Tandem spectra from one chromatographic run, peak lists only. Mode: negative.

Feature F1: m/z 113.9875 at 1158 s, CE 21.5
57.0330 3
68.9942 100
69.9976 93
81.9780 2
86.8704 2
97.9298 23
101.9895 2
113.9876 15

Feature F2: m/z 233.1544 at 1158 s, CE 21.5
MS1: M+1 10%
83.0487 2
106.9266 2
116.1302 1
200.9395 3
233.1543 100

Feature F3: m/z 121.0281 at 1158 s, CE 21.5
58.7861 3
65.9202 3
70.3683 27
70.3723 6
121.0281 100

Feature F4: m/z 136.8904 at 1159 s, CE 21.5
68.9995 25
69.0037 11
93.0331 6
93.0444 5
136.8905 100

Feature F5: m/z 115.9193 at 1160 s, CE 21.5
99.9243 11
115.9193 100

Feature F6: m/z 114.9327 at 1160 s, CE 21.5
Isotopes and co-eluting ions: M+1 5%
68.9942 15
69.9974 1
97.9299 11
99.9243 65
114.9327 100

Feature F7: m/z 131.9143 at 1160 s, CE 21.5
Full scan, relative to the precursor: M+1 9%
99.9243 10
100.9321 6
115.9193 100

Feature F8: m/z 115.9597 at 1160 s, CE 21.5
99.9243 100

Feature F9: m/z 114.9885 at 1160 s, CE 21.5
68.9943 19
70.9846 4
97.9297 12
99.9243 100

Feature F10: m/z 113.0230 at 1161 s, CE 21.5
68.9942 100

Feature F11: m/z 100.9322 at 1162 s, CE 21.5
83.9293 1
100.9321 100

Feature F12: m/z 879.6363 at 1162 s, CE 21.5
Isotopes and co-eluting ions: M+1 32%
93.1244 56
218.2392 66
256.8484 57
843.6635 100
877.3080 67

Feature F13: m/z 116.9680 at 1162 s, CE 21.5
99.9243 100
100.9244 13
116.9664 6

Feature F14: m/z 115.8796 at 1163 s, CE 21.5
70.4890 10
99.9243 100
115.8792 7

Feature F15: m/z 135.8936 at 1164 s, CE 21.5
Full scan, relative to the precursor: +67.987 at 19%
51.2829 5
66.4795 5
70.4552 5
71.1273 19
71.1313 12
71.1347 9
77.0403 5
112.6548 5
135.8936 100

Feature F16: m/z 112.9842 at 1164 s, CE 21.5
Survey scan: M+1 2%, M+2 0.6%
68.9942 100
112.9842 10

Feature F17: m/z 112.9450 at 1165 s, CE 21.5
68.9942 100

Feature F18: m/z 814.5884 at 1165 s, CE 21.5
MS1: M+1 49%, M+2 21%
96.9792 3
100.9322 13
115.9192 36
132.8624 3
158.9744 100
213.1373 2
347.1512 3
418.3604 2
523.2422 3
623.2817 3

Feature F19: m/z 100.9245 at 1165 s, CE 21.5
99.9243 32
100.9017 1
100.9245 35
100.9321 100
100.9655 1

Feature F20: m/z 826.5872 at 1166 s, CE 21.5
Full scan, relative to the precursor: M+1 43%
64.0315 2
73.8950 3
100.9321 11
115.9193 38
158.9744 100
276.6977 3
787.5681 3

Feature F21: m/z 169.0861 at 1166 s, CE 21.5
125.0594 8
125.0958 100
169.0863 38

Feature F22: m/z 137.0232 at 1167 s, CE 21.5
93.0330 64
93.0444 33
137.0231 100

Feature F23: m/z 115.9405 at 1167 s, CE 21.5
99.9243 100

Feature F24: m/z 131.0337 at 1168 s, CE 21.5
87.0437 15
96.0602 4
98.9378 7
99.9244 49
113.0237 4
113.9248 100
131.0336 12

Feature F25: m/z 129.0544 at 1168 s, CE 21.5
71.1240 81
71.1298 100
71.1330 72
77.3019 40
79.5068 39
85.0280 73
99.9248 59
125.3736 41

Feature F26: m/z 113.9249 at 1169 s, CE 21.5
59.0487 1
68.9942 47
69.9976 42
90.9830 1
97.9297 10
113.9249 100

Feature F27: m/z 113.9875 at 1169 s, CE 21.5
59.0487 3
68.9942 100
69.9976 87
97.9298 23
113.9877 20

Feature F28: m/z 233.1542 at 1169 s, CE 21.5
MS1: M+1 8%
140.1552 2
163.1375 2
188.9408 2
200.9398 2
233.1543 100

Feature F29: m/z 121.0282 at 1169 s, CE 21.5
55.5715 3
62.5309 3
62.7159 4
71.1209 3
71.1282 13
71.1320 8
72.5315 3
73.4637 3
74.3330 3
78.4552 4
81.4483 3
93.6547 3
102.0937 3
121.0281 100

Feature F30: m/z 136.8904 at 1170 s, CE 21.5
81.9913 2
93.0332 14
93.0441 6
136.8905 100

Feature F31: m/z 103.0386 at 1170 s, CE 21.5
57.0331 100
59.0487 16
100.9244 38
103.0385 41

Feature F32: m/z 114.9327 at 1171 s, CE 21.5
68.9942 16
97.9298 9
99.9243 64
114.9327 100

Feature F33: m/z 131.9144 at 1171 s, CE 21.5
99.9243 11
100.9320 5
115.9193 100

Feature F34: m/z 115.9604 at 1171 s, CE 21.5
70.9816 13
99.9242 100
115.9619 5

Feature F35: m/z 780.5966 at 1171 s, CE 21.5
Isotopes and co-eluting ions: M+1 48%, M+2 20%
68.9943 12
112.9842 100
134.8597 2
219.0009 2
318.7668 2
410.3239 3
591.4728 3

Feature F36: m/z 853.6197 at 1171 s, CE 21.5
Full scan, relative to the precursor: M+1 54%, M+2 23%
69.9703 63
245.0360 85
478.1786 78
492.6739 100

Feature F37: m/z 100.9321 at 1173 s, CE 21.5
99.9243 32
100.9019 1
100.9245 32
100.9321 100
100.9659 1

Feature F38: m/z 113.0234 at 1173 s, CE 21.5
68.9942 100

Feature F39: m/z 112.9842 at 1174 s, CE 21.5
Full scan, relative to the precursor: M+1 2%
68.9942 100
70.3036 2
112.9842 11

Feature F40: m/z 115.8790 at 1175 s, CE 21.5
70.9853 15
70.9889 5
99.9243 100

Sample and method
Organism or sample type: Solanum lycopersicum
Mass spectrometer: Thermo Q Exactive Plus Orbitrap
Study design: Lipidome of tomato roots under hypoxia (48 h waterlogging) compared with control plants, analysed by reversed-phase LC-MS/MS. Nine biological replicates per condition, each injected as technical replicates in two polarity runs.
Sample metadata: method: C30 reversed phase, negative mode; strain: Moneymaker; treatment: hypoxia (48 h waterlogging); extract: isopropanol/chloroform/methanol lipid extraction; material: roots
Project: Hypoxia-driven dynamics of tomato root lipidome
